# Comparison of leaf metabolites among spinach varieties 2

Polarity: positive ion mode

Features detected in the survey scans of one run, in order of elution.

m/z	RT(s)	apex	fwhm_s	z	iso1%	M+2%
394.864	912	2.1e4	24	-	-	-
460.657	914	1.9e4	10	-	-	-
368.529	914	1.6e4	16	-	-	-
425.227	916	2.2e4	23	-	-	-
690.983	917	3.9e4	17	-	-	-
460.660	917	2.0e4	12	-	-	-
236.184	917	1.5e4	19	-	-	-
614.215	921	3.3e4	7	-	-	-
552.796	921	2.5e4	12	-	-	-
460.666	921	2.0e4	14	-	-	-
394.859	921	1.9e4	10	-	-	-
425.233	921	1.8e4	40	-	-	-
729.209	921	1.7e4	7	-	-	-
746.235	923	2.7e4	11	-	-	-
425.221	923	1.7e4	14	-	-	-
691.007	928	4.2e4	59	-	-	-
614.232	928	4.0e4	19	-	-	-
789.720	928	3.4e4	21	-	-	-
1381.969	928	2.6e4	14	-	-	-
460.677	928	2.5e4	33	-	-	-
236.184	928	1.6e4	26	-	-	-
368.546	928	1.6e4	59	-	-	-
552.812	930	3.0e4	14	-	-	-
502.558	930	2.2e4	23	-	-	-
394.876	933	3.0e4	14	-	-	-
368.551	933	2.1e4	9	-	-	-
377.042	935	3.3e4	155	-	-	-
425.238	935	2.5e4	26	-	-	-
691.021	937	4.2e4	12	-	-	-
614.243	937	4.1e4	7	-	-	-
552.821	937	3.3e4	10	-	-	-
425.249	937	2.5e4	10	-	-	-
502.566	937	2.5e4	12	-	-	-
345.517	937	1.4e4	9	-	-	-
434.725	942	2.3e4	7	-	-	-
921.304	942	2.1e4	14	-	-	-
236.185	942	1.5e4	20	-	-	-
552.802	943	3.4e4	45	-	-	-
614.205	943	2.1e4	20	-	-	-
460.661	943	1.6e4	17	-	-	-
502.552	945	2.6e4	15	-	-	-
1105.583	945	2.6e4	28	-	-	-
921.330	945	2.6e4	52	-	-	-
460.680	947	2.1e4	17	-	-	-
541.280	950	2.0e4	41	-	-	-
690.993	952	3.4e4	40	-	-	-
789.736	954	2.4e4	14	-	-	-
368.552	954	1.6e4	14	-	-	-
359.740	954	1.4e4	53	-	-	-
614.245	955	2.7e4	10	-	-	-
1105.603	955	2.0e4	7	-	-	-
921.345	955	2.0e4	15	-	-	-
394.880	957	1.4e4	10	-	-	-
394.857	964	2.8e4	15	-	-	-
502.547	964	2.7e4	21	-	-	-
368.537	964	1.9e4	32	-	-	-
425.247	967	2.1e4	19	-	-	-
645.250	967	1.9e4	7	-	-	-
266.233	967	1.5e4	33	-	-	-
614.218	969	4.4e4	22	-	-	-
460.668	969	2.1e4	36	-	-	-
690.993	971	4.4e4	17	-	-	-
552.790	971	2.4e4	9	-	-	-
614.206	971	2.3e4	10	-	-	-
1105.565	971	2.3e4	14	-	-	-
425.226	971	1.8e4	14	-	-	-
502.538	971	1.6e4	14	-	-	-
789.684	971	1.6e4	10	-	-	-
460.661	971	1.5e4	17	-	-	-
789.703	974	3.3e4	17	-	-	-
394.861	974	3.1e4	22	-	-	-
1381.934	974	2.7e4	19	-	-	-
921.314	974	2.5e4	14	-	-	-
460.672	974	2.4e4	26	-	-	-
691.002	976	3.8e4	28	-	-	-
394.864	976	2.7e4	16	-	-	-
368.540	976	1.7e4	21	-	-	-
474.219	978	3.5e4	9	-	-	-
425.238	978	2.4e4	21	-	-	-
502.552	978	2.1e4	12	-	-	-
614.243	979	2.4e4	9	-	-	-
342.177	981	2.9e4	7	-	-	-
502.559	981	2.2e4	14	-	-	-
394.869	983	2.6e4	12	-	-	-
1381.963	983	2.4e4	12	-	-	-
394.875	983	2.0e4	9	-	-	-
368.544	985	1.6e4	10	-	-	-
552.817	988	3.8e4	12	-	-	-
789.727	988	3.6e4	19	-	-	-
394.870	988	3.5e4	17	-	-	-
425.247	988	2.9e4	12	-	-	-
1105.604	988	2.7e4	5	-	-	-
460.682	988	2.5e4	19	-	-	-
921.344	988	2.4e4	16	-	-	-
368.548	988	2.3e4	10	-	-	-
336.817	988	2.0e4	8	-	-	-
381.036	988	1.3e4	46	-	-	-
541.281	990	2.6e4	19	-	-	-
691.033	991	3.3e4	5	-	-	-
614.250	991	3.2e4	5	-	-	-
394.882	991	2.8e4	7	-	-	-
425.256	991	2.1e4	9	-	-	-
539.587	993	1.8e4	249	-	-	-
690.987	995	4.3e4	9	-	-	-
346.161	995	3.3e4	10	-	-	-
614.204	995	2.2e4	12	-	-	-
359.727	995	1.4e4	76	-	-	-
517.229	997	2.7e4	7	-	-	-
789.731	1002	2.5e4	16	-	-	-
394.871	1002	2.2e4	19	-	-	-
1105.608	1002	2.2e4	12	-	-	-
921.344	1002	1.8e4	9	-	-	-
502.560	1002	1.7e4	10	-	-	-
691.045	1004	3.7e4	12	-	-	-
789.695	1007	3.1e4	18	-	-	-
266.233	1007	1.7e4	24	-	-	-
691.019	1010	2.0e4	16	-	-	-
1381.906	1014	2.6e4	12	-	-	-
368.526	1014	1.5e4	11	-	-	-
541.281	1016	2.6e4	12	-	-	-
1123.674	1016	1.7e4	21	-	-	-
1381.930	1019	2.8e4	11	-	-	-
266.233	1021	1.3e4	26	-	-	-
547.621	1023	4.0e4	8	-	-	-
394.861	1023	3.7e4	18	-	-	-
921.315	1023	3.7e4	9	-	-	-
394.854	1023	3.6e4	28	-	-	-
425.235	1023	3.5e4	20	-	-	-
502.548	1023	3.5e4	28	-	-	-
460.671	1023	3.1e4	14	-	-	-
1105.573	1023	3.1e4	6	-	-	-
656.743	1023	2.8e4	11	-	-	-
368.537	1023	2.6e4	16	-	-	-
359.735	1023	2.3e4	292	-	-	-
368.532	1023	1.9e4	11	-	-	-
345.504	1023	1.8e4	20	-	-	-
656.943	1023	1.8e4	8	-	-	-
657.143	1023	1.7e4	6	-	-	-
460.659	1024	4.2e4	28	-	-	-
425.222	1024	4.2e4	23	-	-	-
502.537	1024	4.2e4	9	-	-	-
368.528	1024	3.6e4	9	-	-	-
547.453	1024	3.1e4	7	3	72	-
425.228	1024	2.4e4	39	-	-	-
269.802	1024	2.2e4	123	-	-	-
547.287	1024	2.1e4	7	2	107	-
215.842	1024	1.7e4	208	-	-	-
179.867	1024	1.5e4	16	-	-	-
179.869	1024	1.5e4	140	-	-	-
308.138	1024	1.4e4	11	-	-	-
552.772	1026	4.1e4	9	-	-	-
394.840	1026	3.6e4	6	-	-	-
502.521	1026	3.1e4	13	-	-	-
460.648	1026	3.0e4	18	-	-	-
368.517	1026	2.2e4	18	-	-	-
205.097	1027	3.8e4	8	-	-	-
552.758	1029	2.9e4	20	-	-	-
551.352	1029	1.4e4	11	-	-	-
789.691	1030	4.0e4	12	-	-	-
552.778	1032	3.7e4	34	-	-	-
789.668	1032	3.6e4	14	-	-	-
345.492	1032	1.5e4	23	-	-	-
789.646	1034	2.5e4	12	-	-	-
389.109	1034	2.4e4	7	-	-	-
718.291	1034	1.5e4	12	-	-	-
614.195	1035	4.5e4	10	-	-	-
394.843	1035	3.4e4	12	-	-	-
425.215	1035	3.3e4	25	-	-	-
406.135	1035	3.3e4	10	-	-	-
502.527	1035	2.8e4	25	-	-	-
1105.518	1035	2.6e4	10	-	-	-
368.519	1035	2.2e4	14	-	-	-
791.390	1035	2.0e4	12	-	-	-
634.117	1037	4.3e4	7	-	-	-
614.175	1037	3.3e4	18	-	-	-
690.943	1037	3.1e4	5	-	-	-
791.642	1037	2.3e4	7	-	-	-
394.832	1037	2.3e4	17	-	-	-
425.203	1037	2.1e4	14	-	-	-
614.161	1037	1.7e4	14	-	-	-
690.957	1039	3.0e4	12	-	-	-
425.210	1039	2.0e4	26	-	-	-
614.186	1041	3.1e4	14	-	-	-
609.266	1041	1.6e4	79	-	-	-
789.685	1042	4.1e4	14	-	-	-
921.281	1042	2.5e4	24	-	-	-
386.203	1042	2.3e4	9	-	-	-
179.869	1042	1.5e4	123	-	-	-
1105.581	1044	1.9e4	20	-	-	-
394.866	1044	1.7e4	11	-	-	-
1105.534	1048	2.8e4	29	-	-	-
266.233	1050	1.8e4	16	-	-	-
345.491	1050	1.4e4	24	-	-	-
552.793	1051	2.5e4	20	-	-	-
381.036	1051	1.5e4	36	-	-	-
460.647	1055	2.0e4	13	-	-	-
789.674	1057	3.1e4	25	-	-	-
1120.725	1061	1.9e4	133	-	-	-
614.230	1061	1.3e4	18	-	-	-
502.538	1062	3.0e4	9	-	-	-
460.660	1062	2.6e4	33	-	-	-
236.183	1062	1.5e4	57	-	-	-
394.852	1064	3.2e4	18	-	-	-
425.225	1064	2.9e4	14	-	-	-
541.281	1064	2.3e4	27	-	-	-
269.803	1064	1.7e4	216	-	-	-
552.786	1066	3.9e4	20	-	-	-
368.526	1068	2.2e4	40	-	-	-
1381.929	1070	2.9e4	20	-	-	-
268.082	1070	2.4e4	9	-	-	-
1097.716	1070	1.4e4	9	-	-	-
368.545	1073	1.8e4	11	-	-	-
394.873	1073	1.6e4	24	-	-	-
425.248	1073	1.3e4	13	-	-	-
457.112	1075	1.7e4	7	-	-	-
394.854	1079	2.7e4	7	-	-	-
812.416	1079	2.0e4	93	-	-	-
1139.650	1079	1.3e4	18	-	-	-
614.212	1080	4.1e4	45	-	-	-
425.224	1080	2.9e4	13	-	-	-
266.233	1080	1.6e4	23	-	-	-
394.843	1082	1.3e4	13	-	-	-
269.802	1086	2.4e4	113	-	-	-
460.676	1087	4.2e4	10	-	-	-
368.543	1087	3.6e4	4	-	-	-
332.151	1087	3.1e4	6	-	-	-
345.510	1087	2.3e4	4	-	-	-
269.798	1087	2.0e4	16	-	-	-
345.496	1087	1.6e4	44	-	-	-
691.022	1087	1.6e4	8	-	-	-
345.514	1087	1.5e4	11	-	-	-
368.548	1087	1.4e4	25	-	-	-
789.739	1087	1.4e4	12	-	-	-
612.209	1087	1.3e4	32	-	-	-
1381.945	1089	4.5e4	17	-	-	-
394.858	1089	4.1e4	7	-	-	-
368.535	1089	2.7e4	19	-	-	-
539.612	1089	2.6e4	13	-	-	-
539.588	1089	2.5e4	20	-	-	-
215.845	1089	2.1e4	14	-	-	-
359.727	1089	2.1e4	18	-	-	-
345.501	1089	2.0e4	12	-	-	-
327.641	1089	1.8e4	30	-	-	-
325.183	1089	1.4e4	9	-	-	-
425.235	1090	3.6e4	18	-	-	-
502.548	1090	3.5e4	29	-	-	-
460.670	1090	3.4e4	11	-	-	-
368.539	1090	2.8e4	14	-	-	-
341.494	1090	2.5e4	6	-	-	-
460.665	1090	2.2e4	22	-	-	-
345.505	1090	1.8e4	12	-	-	-
154.174	1090	1.5e4	64	-	-	-
614.258	1090	1.5e4	4	-	-	-
607.202	1092	4.4e4	4	-	-	-
425.218	1092	2.6e4	11	-	-	-
359.731	1092	2.3e4	75	-	-	-
573.314	1092	2.1e4	9	-	-	-
359.741	1092	1.8e4	24	-	-	-
469.354	1092	1.7e4	66	-	-	-
179.869	1092	1.6e4	100	-	-	-
376.032	1092	1.5e4	15	-	-	-
394.861	1093	4.2e4	11	-	-	-
266.233	1095	1.6e4	45	-	-	-
502.531	1096	2.8e4	13	-	-	-
552.791	1098	3.9e4	10	-	-	-
394.847	1098	3.0e4	7	-	-	-
552.777	1098	2.8e4	10	-	-	-
460.652	1098	2.3e4	5	-	-	-
379.039	1100	4.0e4	248	-	-	-
344.135	1100	3.4e4	10	-	-	-
425.231	1100	2.6e4	10	-	-	-
215.842	1100	1.7e4	238	-	-	-
804.291	1101	2.5e4	6	-	-	-
368.534	1101	2.2e4	39	-	-	-
614.243	1103	3.8e4	11	-	-	-
425.252	1103	2.3e4	11	-	-	-
614.231	1104	4.2e4	18	-	-	-
552.818	1104	4.1e4	11	-	-	-
789.722	1104	3.7e4	11	-	-	-
394.868	1104	3.0e4	23	-	-	-
502.557	1104	2.9e4	14	-	-	-
425.247	1104	2.5e4	9	-	-	-
460.681	1104	2.3e4	18	-	-	-
460.692	1104	2.0e4	16	-	-	-
691.031	1108	3.4e4	13	-	-	-
394.864	1109	2.7e4	15	-	-	-
381.036	1109	1.7e4	54	-	-	-
648.253	1112	2.2e4	7	-	-	-
690.975	1114	3.4e4	10	-	-	-
614.204	1114	3.0e4	15	-	-	-
789.680	1114	2.9e4	10	-	-	-
394.846	1114	2.3e4	8	-	-	-
425.219	1114	1.9e4	13	-	-	-
368.527	1114	1.5e4	17	-	-	-
541.281	1116	2.6e4	52	-	-	-
502.530	1116	1.9e4	10	-	-	-
394.850	1116	1.9e4	18	-	-	-
368.521	1116	1.5e4	12	-	-	-
614.220	1119	4.5e4	8	-	-	-
1381.939	1119	2.9e4	15	-	-	-
1105.564	1119	2.7e4	7	-	-	-
552.796	1121	3.4e4	12	-	-	-
1124.676	1124	1.4e4	10	-	-	-
425.226	1126	2.5e4	24	-	-	-
345.496	1126	1.4e4	17	-	-	-
614.856	1127	2.9e4	10	2	79	-
394.862	1131	4.4e4	29	-	-	-
460.673	1131	3.2e4	47	-	-	-
179.870	1131	1.6e4	73	-	-	-
327.634	1131	1.5e4	14	-	-	-
521.525	1133	3.7e4	7	2	99	-
1105.573	1133	3.3e4	28	-	-	-
425.245	1133	3.0e4	10	-	-	-
539.606	1133	2.6e4	152	-	-	-
460.676	1133	2.6e4	10	-	-	-
614.248	1133	2.2e4	14	-	-	-
539.596	1133	2.1e4	30	-	-	-
522.193	1133	2.0e4	7	-	-	-
215.842	1133	2.0e4	145	-	-	-
552.825	1133	1.9e4	7	-	-	-
541.282	1133	1.9e4	26	-	-	-
460.689	1133	1.4e4	14	-	-	-
179.870	1133	1.4e4	45	-	-	-
1162.757	1134	4.1e4	7	-	-	-
460.682	1134	3.0e4	15	-	-	-
359.739	1134	2.7e4	22	-	-	-
269.804	1134	2.4e4	77	-	-	-
539.591	1134	2.3e4	20	-	-	-
1163.088	1134	2.2e4	5	-	-	-
179.869	1134	2.0e4	38	-	-	-
359.730	1134	1.8e4	47	-	-	-
154.174	1134	1.5e4	40	-	-	-
134.902	1134	1.3e4	30	-	-	-
921.310	1136	3.0e4	19	-	-	-
368.538	1136	2.4e4	14	-	-	-
345.504	1136	1.7e4	32	-	-	-
988.467	1139	2.0e4	9	2	113	-
394.852	1141	3.1e4	9	-	-	-
1381.921	1141	2.9e4	9	-	-	-
425.223	1141	2.6e4	7	-	-	-
811.389	1143	1.3e4	22	-	-	-
552.806	1145	3.9e4	9	-	-	-
394.864	1145	3.4e4	9	-	-	-
458.166	1145	3.0e4	9	-	-	-
425.237	1145	2.8e4	21	-	-	-
552.814	1146	2.4e4	7	-	-	-
302.124	1146	2.2e4	7	-	-	-
556.239	1146	2.0e4	5	-	-	-
552.778	1148	4.1e4	12	-	-	-
388.213	1148	4.0e4	5	-	-	-
425.217	1148	2.9e4	9	-	-	-
460.652	1148	2.7e4	11	-	-	-
368.524	1148	2.0e4	12	-	-	-
266.233	1148	1.9e4	14	-	-	-
789.681	1150	3.9e4	16	-	-	-
690.962	1150	2.6e4	14	-	-	-
502.526	1150	1.5e4	9	-	-	-
425.210	1150	1.3e4	14	-	-	-
460.660	1153	3.3e4	27	-	-	-
541.281	1153	2.6e4	32	-	-	-
469.192	1155	3.9e4	7	-	-	-
394.873	1155	1.9e4	16	-	-	-
269.805	1155	1.7e4	50	-	-	-
359.742	1155	1.4e4	20	-	-	-
425.225	1157	3.1e4	23	-	-	-
394.856	1159	3.2e4	22	-	-	-
521.202	1159	2.4e4	14	-	-	-
266.233	1159	1.9e4	35	-	-	-
921.325	1161	2.5e4	16	-	-	-
502.552	1161	1.9e4	11	-	-	-
502.545	1162	2.8e4	27	-	-	-
394.850	1164	4.0e4	16	-	-	-
1381.926	1164	3.6e4	14	-	-	-
921.296	1164	3.5e4	18	-	-	-
394.612	1164	1.5e4	7	-	-	-
327.634	1164	1.5e4	43	-	-	-
552.805	1166	3.7e4	24	-	-	-
394.844	1170	3.5e4	41	-	-	-
368.524	1170	2.5e4	16	-	-	-
345.492	1170	1.8e4	9	-	-	-
552.777	1172	3.7e4	15	-	-	-
502.526	1172	3.1e4	38	-	-	-
368.518	1172	2.0e4	32	-	-	-
215.843	1172	1.7e4	70	-	-	-
394.835	1173	3.3e4	15	-	-	-
1127.305	1173	2.5e4	11	-	-	-
368.512	1173	2.0e4	20	-	-	-
179.868	1173	1.7e4	43	-	-	-
345.482	1173	1.5e4	15	-	-	-
690.942	1175	2.7e4	15	-	-	-
460.638	1175	1.8e4	14	-	-	-
215.843	1177	1.7e4	42	-	-	-
215.840	1177	1.6e4	34	-	-	-
502.519	1179	3.1e4	13	-	-	-
988.970	1179	2.2e4	11	-	-	-
357.118	1179	2.1e4	9	-	-	-
387.202	1179	2.1e4	7	-	-	-
359.736	1179	2.0e4	31	-	-	-
552.784	1181	4.2e4	13	-	-	-
1105.528	1181	3.1e4	36	-	-	-
